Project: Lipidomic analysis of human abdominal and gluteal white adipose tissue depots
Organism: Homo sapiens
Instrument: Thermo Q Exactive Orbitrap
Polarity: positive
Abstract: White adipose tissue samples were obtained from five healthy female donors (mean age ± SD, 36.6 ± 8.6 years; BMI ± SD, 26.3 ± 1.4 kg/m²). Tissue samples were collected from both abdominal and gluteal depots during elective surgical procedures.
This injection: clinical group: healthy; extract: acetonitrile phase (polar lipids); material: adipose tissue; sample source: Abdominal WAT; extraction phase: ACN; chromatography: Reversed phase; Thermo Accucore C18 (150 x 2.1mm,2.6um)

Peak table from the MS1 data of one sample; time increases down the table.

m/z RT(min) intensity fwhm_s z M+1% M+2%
359.206 13.61 6.7e4 65 - - -
962.723 13.65 5.8e5 11 1 60 -
780.592 13.65 3.4e5 16 1 50 -
577.520 13.65 1.7e5 21 - - -
805.681 13.65 1.2e5 13 - - -
724.610 13.65 1.1e5 269 - - -
729.521 13.65 9.9e4 568 - - -
906.778 13.65 6.8e4 16 - - -
774.541 13.70 6.2e5 11 1 41 -
795.639 13.70 2.6e5 19 1 43 -
842.528 13.70 2.0e5 13 - - -
824.655 13.70 1.1e5 46 - - -
821.653 13.74 2.8e5 24 1 56 -
659.484 13.74 7.3e4 13 - - -
724.968 13.74 6.9e4 65 - - -
356.289 13.74 6.8e4 32 - - -
696.579 13.74 6.6e4 108 - - -
287.242 13.74 5.9e4 19 - - -
591.498 13.79 4.0e5 13 1 37 -
654.569 13.79 3.0e5 102 1 42 -
659.522 13.79 1.3e5 46 - - -
279.181 13.79 6.9e4 87 - - -
252.998 13.79 6.8e4 62 - - -
628.553 13.83 6.0e5 73 1 46 -
774.636 13.83 5.9e5 27 1 69 18
633.509 13.83 3.4e5 19 1 41 -
704.556 13.83 1.3e5 24 - - -
997.313 13.88 2.4e5 11 1 83 -
748.623 13.92 3.1e5 24 1 41 -
903.656 13.92 2.0e5 19 - - -
772.545 13.92 1.6e5 405 - - -
757.595 13.92 1.2e5 19 - - -
752.641 13.92 7.5e4 119 - - -
514.411 13.92 7.3e4 52 - - -
389.255 13.92 6.1e4 35 - - -
481.474 13.97 3.5e5 14 - - -
376.270 13.97 7.6e4 51 - - -
946.724 14.01 5.1e5 14 1 56 -
668.598 14.01 2.0e5 11 - - -
371.328 14.01 6.7e4 54 - - -
490.376 14.01 5.9e4 24 - - -
646.615 14.06 2.6e5 11 - - -
726.625 14.06 1.3e5 738 - - -
257.137 14.06 7.2e4 46 - - -
494.831 14.06 6.3e4 19 - - -
920.713 14.10 6.0e5 13 1 68 -
797.626 14.10 1.3e5 46 - - -
548.830 14.10 6.2e4 16 - - -
816.649 14.15 3.5e5 27 1 56 19
792.674 14.15 1.1e5 16 - - -
270.280 14.15 9.7e4 32 - - -
328.257 14.15 6.2e4 40 - - -
255.196 14.15 6.0e4 46 - - -
427.847 14.24 6.6e4 16 - - -
827.702 14.28 4.2e5 37 1 58 -
766.656 14.28 1.7e5 27 1 45 -
816.571 14.28 9.1e4 387 - - -
740.641 14.33 1.9e5 27 1 42 -
774.602 14.33 1.4e5 21 - - -
880.762 14.33 6.8e4 19 - - -
682.365 14.33 6.4e4 13 - - -
738.625 14.33 6.4e4 56 - - -
357.148 14.37 3.5e5 1014 - - -
365.106 14.37 3.1e5 936 - - -
1160.865 14.37 3.0e5 11 - - -
701.411 14.37 2.0e5 16 - - -
680.583 14.37 1.8e5 19 - - -
894.631 14.37 1.6e5 16 - - -
867.610 14.37 1.6e5 16 - - -
681.421 14.37 1.2e5 16 - - -
483.648 14.37 1.2e5 387 - - -
791.636 14.37 1.1e5 16 - - -
356.289 14.37 7.2e4 100 - - -
874.788 14.37 7.1e4 56 - - -
558.437 14.37 6.2e4 62 - - -
877.640 14.42 5.8e5 19 1 56 14
945.627 14.42 2.5e5 19 1 47 -
594.583 14.42 1.5e5 11 - - -
1013.614 14.42 1.1e5 19 - - -
365.278 14.42 1.1e5 29 - - -
526.362 14.42 7.8e4 27 - - -
459.303 14.42 7.1e4 78 - - -
483.343 14.42 6.2e4 35 - - -
879.821 14.42 5.9e4 27 - - -
620.599 14.46 4.1e5 11 1 44 -
642.582 14.46 3.4e5 11 - - -
504.391 14.46 8.2e4 899 - - -
500.396 14.51 7.4e4 135 - - -
281.212 14.55 6.2e4 56 - - -
787.542 14.60 2.3e5 11 - - -
659.483 14.60 7.0e4 65 - - -
363.311 14.60 5.5e4 24 - - -
784.668 14.64 2.5e5 11 - - -
806.650 14.64 1.8e5 11 - - -
972.744 14.64 1.3e5 11 - - -
319.225 14.64 5.7e4 32 - - -
553.461 14.68 7.1e4 54 - - -
878.701 14.68 7.1e4 11 - - -
372.067 14.68 6.4e4 19 - - -
538.541 14.68 6.3e4 24 - - -
964.740 14.73 3.5e5 11 1 59 -
486.380 14.77 6.8e4 62 - - -
572.849 14.77 6.7e4 65 - - -
754.657 14.82 6.2e4 13 - - -
585.530 14.82 5.4e4 24 - - -
494.831 14.86 7.1e4 67 - - -
343.132 14.91 1.5e5 1055 - - -
350.988 14.91 6.0e4 27 - - -
598.507 14.95 6.0e4 35 - - -
781.984 14.95 5.6e4 16 - - -
758.608 15.00 1.6e5 19 1 47 -
505.392 15.00 7.1e4 260 - - -
359.206 15.00 6.0e4 38 - - -
687.204 15.00 5.7e4 84 - - -
725.470 15.04 6.8e4 27 - - -
325.201 15.04 6.4e4 40 - - -
638.657 15.09 4.3e5 13 1 44 -
640.589 15.09 1.1e5 38 - - -
631.555 15.09 1.0e5 11 - - -
271.190 15.09 6.5e4 121 - - -
257.100 15.09 6.2e4 94 - - -
823.668 15.13 6.1e5 22 1 52 15
891.656 15.13 1.1e5 22 - - -
302.233 15.18 6.3e4 48 - - -
499.906 15.18 5.0e4 24 - - -
614.574 15.22 1.3e5 27 - - -
464.896 15.22 6.3e4 43 - - -
615.489 15.22 5.8e4 35 - - -
363.311 15.22 5.7e4 22 - - -
839.754 15.22 5.2e4 19 - - -
619.529 15.27 2.1e5 16 - - -
974.752 15.27 1.4e5 11 - - -
272.945 15.27 1.2e5 592 - - -
526.363 15.27 7.4e4 59 - - -
497.425 15.27 6.5e4 46 - - -
773.548 15.27 6.1e4 35 - - -
874.788 15.27 6.1e4 46 - - -
267.159 15.27 5.8e4 30 - - -
794.724 15.27 5.7e4 35 - - -
251.165 15.27 5.7e4 16 - - -
648.631 15.36 1.5e5 19 - - -
841.721 15.36 7.3e4 27 - - -
948.745 15.40 2.9e5 14 - - -
708.615 15.40 1.5e5 19 1 42 -
713.572 15.40 1.1e5 11 - - -
301.901 15.40 6.6e4 70 - - -
344.867 15.40 6.3e4 27 - - -
521.993 15.40 5.9e4 16 - - -
293.174 15.40 5.5e4 19 - - -
475.311 15.45 6.6e4 73 - - -
317.886 15.45 6.4e4 24 - - -
415.107 15.45 5.7e4 16 - - -
623.305 15.50 5.3e4 43 - - -
682.600 15.54 3.5e5 54 1 53 -
757.612 15.54 2.1e5 11 - - -
537.573 15.54 1.8e5 14 - - -
687.555 15.54 1.8e5 16 - - -
483.982 15.54 9.4e4 365 - - -
340.932 15.59 7.0e4 129 - - -
585.530 15.59 5.2e4 27 - - -
768.673 15.63 6.3e4 11 - - -
272.223 15.63 5.3e4 22 - - -
372.067 15.68 5.5e4 60 - - -
656.584 15.72 3.3e5 197 1 42 -
782.585 15.72 2.3e5 13 - - -
787.540 15.72 2.1e5 13 - - -
661.540 15.72 1.5e5 22 - - -
648.631 15.77 3.1e5 13 - - -
692.657 15.77 9.1e4 11 - - -
363.253 15.77 5.8e4 73 - - -
622.615 15.81 2.7e5 13 - - -
670.614 15.81 2.6e5 11 - - -
644.597 15.81 2.5e5 11 - - -
905.670 15.81 1.7e5 24 1 58 -
973.658 15.81 7.2e4 16 - - -
401.218 15.81 6.9e4 86 - - -
325.201 15.81 6.0e4 35 - - -
261.093 15.85 6.7e4 49 - - -
879.821 15.85 6.7e4 92 - - -
665.462 15.85 5.9e4 99 - - -
812.699 15.90 1.2e5 16 - - -
725.470 15.90 7.3e4 38 - - -
358.151 15.90 7.0e4 670 - - -
616.051 15.90 6.2e4 22 - - -
319.225 15.90 5.3e4 30 - - -
453.399 15.90 5.0e4 13 - - -
408.920 15.94 6.7e4 284 - - -
752.641 15.94 6.4e4 51 - - -
773.548 15.94 5.6e4 16 - - -
371.102 15.99 6.7e4 22 - - -
696.613 15.99 5.7e4 13 - - -
738.626 15.99 5.1e4 13 - - -
461.366 16.03 5.6e4 38 - - -
499.906 16.08 5.9e4 41 - - -
415.107 16.08 5.6e4 46 - - -
549.489 16.08 5.0e4 30 - - -
829.718 16.12 2.8e5 46 1 59 -
777.814 16.12 6.0e4 70 - - -
287.242 16.12 5.6e4 40 - - -
881.763 16.12 5.4e4 57 - - -
572.848 16.17 6.2e4 24 - - -
371.328 16.17 5.9e4 19 - - -
553.461 16.17 5.7e4 59 - - -
631.810 16.17 5.6e4 38 - - -
980.280 16.21 4.7e5 14 1 92 89
306.243 16.21 5.4e4 46 - - -
317.886 16.21 5.1e4 27 - - -
252.051 16.26 5.5e4 16 - - -
342.264 16.31 5.6e4 24 - - -
680.584 16.31 5.4e4 27 - - -
879.749 16.40 6.1e4 30 - - -
541.452 16.40 5.3e4 78 - - -
251.165 16.40 4.9e4 22 - - -
359.206 16.44 6.3e4 73 - - -
363.294 16.44 5.8e4 30 - - -
359.860 16.44 5.5e4 13 - - -
689.571 16.49 9.5e4 32 - - -
494.831 16.49 5.8e4 35 - - -
615.488 16.49 5.3e4 38 - - -
684.615 16.53 1.5e5 62 1 52 -
741.603 16.53 9.4e4 27 - - -
371.328 16.53 6.8e4 24 - - -
341.269 16.53 5.5e4 35 - - -
372.167 16.53 5.5e4 57 - - -
736.646 16.58 1.3e5 27 1 49 -
715.587 16.58 1.2e5 30 - - -
302.233 16.58 5.6e4 70 - - -
916.799 16.58 5.5e4 29 - - -
710.631 16.62 2.1e5 43 1 45 -
890.782 16.62 1.6e5 1068 - - -
647.560 16.62 1.6e5 11 - - -
623.305 16.62 5.6e4 19 - - -
895.739 16.66 8.2e4 77 - - -
738.625 16.71 5.4e4 11 - - -
325.238 16.80 8.2e4 344 - - -
483.343 16.80 7.5e4 13 - - -
408.231 16.80 5.9e4 19 - - -
293.174 16.84 6.5e4 115 - - -
356.289 16.84 6.4e4 208 - - -
514.410 16.89 6.1e4 131 - - -
461.366 16.89 5.5e4 27 - - -
372.067 16.89 5.5e4 27 - - -
565.604 16.93 2.2e5 13 - - -
345.264 16.98 6.1e4 94 - - -
773.548 16.98 5.8e4 19 - - -
475.311 16.98 5.8e4 32 - - -
650.646 17.02 1.7e5 13 - - -
672.628 17.02 1.7e5 13 - - -
837.738 17.02 6.0e4 85 - - -
918.813 17.02 5.5e4 37 - - -
1055.300 17.06 4.2e5 13 1 99 59
1054.300 17.06 3.9e5 13 - - -
737.576 17.06 2.2e5 11 - - -
732.618 17.06 1.5e5 13 - - -
724.646 17.06 7.6e4 32 - - -
904.761 17.06 7.4e4 181 - - -
724.968 17.06 6.6e4 37 - - -
557.446 17.06 6.2e4 21 - - -
907.780 17.06 5.9e4 48 - - -
888.767 17.06 5.8e4 96 - - -
640.589 17.06 5.5e4 51 - - -
474.344 17.06 5.4e4 40 - - -
527.405 17.11 5.4e4 21 - - -
585.530 17.15 6.1e4 99 - - -
659.483 17.20 6.7e4 94 - - -
558.437 17.20 6.1e4 77 - - -
881.763 17.20 5.9e4 13 - - -
328.257 17.24 6.2e4 75 - - -
616.386 17.24 6.2e4 24 - - -
578.041 17.29 6.2e4 43 3 121 -
549.489 17.29 5.5e4 29 - - -
439.316 17.33 8.1e4 61 - - -
908.792 17.33 7.7e4 129 - - -
637.470 17.33 6.9e4 90 - - -
794.725 17.33 6.2e4 107 - - -
592.543 17.33 5.7e4 35 - - -
371.328 17.33 5.2e4 16 - - -
761.222 17.33 5.1e4 53 - - -
372.067 17.37 5.5e4 19 - - -
251.165 17.37 5.4e4 40 - - -
356.910 17.37 5.3e4 27 - - -
743.618 17.42 1.9e5 27 1 41 -
474.941 17.46 6.1e4 104 - - -
738.662 17.51 2.1e5 35 1 50 -
790.693 17.51 1.7e5 35 1 50 -
795.650 17.51 1.4e5 37 - - -
752.641 17.51 6.1e4 58 - - -
374.064 17.51 5.6e4 21 - - -
460.925 17.51 5.3e4 27 - - -
287.242 17.51 5.2e4 29 - - -
486.380 17.55 6.6e4 160 - - -
445.637 17.55 6.0e4 45 - - -
360.151 17.55 5.2e4 19 - - -
712.646 17.60 2.0e5 24 1 44 -
769.634 17.60 2.0e5 29 1 47 -
717.602 17.60 1.5e5 24 1 50 -
317.116 17.60 8.6e4 870 - - -
640.589 17.60 5.2e4 19 - - -
764.677 17.64 2.5e5 29 1 55 -
532.386 17.64 5.5e4 74 - - -
261.093 17.64 5.4e4 77 - - -
302.233 17.68 5.6e4 69 - - -
342.264 17.68 5.1e4 40 - - -
821.665 17.73 1.1e5 24 1 53 -
453.399 17.73 6.1e4 48 - - -
319.225 17.73 5.9e4 56 - - -
267.159 17.73 5.8e4 123 - - -
659.484 17.73 5.5e4 16 - - -
371.102 17.73 5.4e4 35 - - -
754.620 17.77 6.3e4 24 - - -
408.231 17.77 6.2e4 77 - - -
738.625 17.77 5.5e4 40 - - -
490.375 17.82 5.0e4 21 - - -
1128.318 17.86 4.0e5 11 1 97 96
842.726 17.91 9.4e4 19 - - -
372.167 17.91 6.5e4 58 - - -
553.461 17.95 6.4e4 66 - - -
269.175 17.95 6.1e4 149 - - -
908.792 17.95 5.9e4 64 - - -
752.678 17.99 1.1e5 35 1 53 -
899.712 17.99 7.3e4 13 - - -
424.898 17.99 5.0e4 19 - - -
328.257 18.04 6.6e4 98 - - -
340.931 18.04 6.1e4 141 - - -
257.100 18.04 5.5e4 154 - - -
578.041 18.08 7.4e4 21 - - -
648.464 18.08 5.9e4 80 - - -
252.204 18.08 5.4e4 27 - - -
572.848 18.08 5.0e4 35 - - -
710.631 18.13 5.2e4 24 - - -
532.440 18.13 5.1e4 21 - - -
251.165 18.17 5.9e4 21 - - -
359.206 18.17 5.7e4 29 - - -
360.151 18.17 5.3e4 43 - - -
306.243 18.17 5.1e4 16 - - -
757.634 18.22 9.6e4 42 - - -
369.264 18.22 7.1e4 74 - - -
415.107 18.22 5.6e4 19 - - -
267.232 18.26 6.3e4 58 - - -
615.487 18.26 6.2e4 58 - - -
549.489 18.26 5.8e4 32 - - -
285.299 18.26 5.8e4 29 - - -
427.246 18.26 5.8e4 16 - - -
783.650 18.30 1.2e5 32 - - -
762.822 18.30 5.3e4 24 - - -
778.693 18.35 1.3e5 37 1 58 -
411.120 18.35 8.0e4 716 - - -
585.530 18.35 6.4e4 53 - - -
582.864 18.35 5.5e4 37 - - -
809.665 18.39 6.4e4 19 - - -
293.174 18.39 6.3e4 45 - - -
371.102 18.44 5.8e4 27 - - -
263.165 18.44 5.5e4 19 - - -
640.589 18.44 5.2e4 27 - - -
623.305 18.48 6.1e4 98 - - -
894.809 18.48 5.1e4 32 - - -
522.386 18.53 5.5e4 37 - - -
363.294 18.53 5.1e4 19 - - -
571.429 18.57 6.4e4 40 - - -
758.572 18.57 5.4e4 19 - - -
701.257 18.57 5.4e4 13 - - -
766.693 18.61 6.1e5 24 1 57 -
771.649 18.61 5.1e5 24 1 53 16
839.653 18.61 1.0e5 16 1 62 -
847.759 18.61 6.5e4 13 - - -
906.777 18.66 9.3e4 343 - - -
881.763 18.66 8.2e4 74 - - -
844.741 18.70 3.9e5 35 1 53 -
849.696 18.70 3.2e5 35 - - -
851.704 18.70 7.5e4 24 - - -
795.727 18.70 6.6e4 16 - - -
738.625 18.70 6.5e4 40 - - -
507.860 18.70 6.2e4 130 - - -
797.665 18.75 5.4e5 35 1 59 16
740.678 18.75 3.9e5 19 1 44 -
745.633 18.75 2.8e5 19 1 50 -
813.639 18.75 1.0e5 27 - - -
514.877 18.75 8.4e4 353 - - -
909.754 18.75 8.2e4 24 - - -
865.670 18.75 6.6e4 24 - - -
541.451 18.75 5.8e4 37 - - -
740.641 18.75 5.4e4 43 - - -
904.798 18.79 7.7e4 11 - - -
879.822 18.79 6.5e4 32 - - -
665.462 18.79 6.4e4 77 - - -
252.051 18.79 6.2e4 35 - - -
710.630 18.79 5.6e4 48 - - -
598.507 18.79 5.5e4 66 - - -
295.213 18.79 5.4e4 19 - - -
863.754 18.79 5.4e4 66 - - -
427.246 18.79 5.3e4 19 - - -
867.784 18.84 1.1e5 1173 - - -
879.750 18.84 7.2e4 45 - - -
557.446 18.84 6.9e4 61 - - -
837.738 18.84 6.9e4 80 - - -
888.766 18.84 6.1e4 32 - - -
514.410 18.84 5.7e4 56 - - -
701.257 18.84 5.6e4 40 - - -
341.269 18.84 5.4e4 24 - - -
850.699 18.88 2.0e5 35 - - -
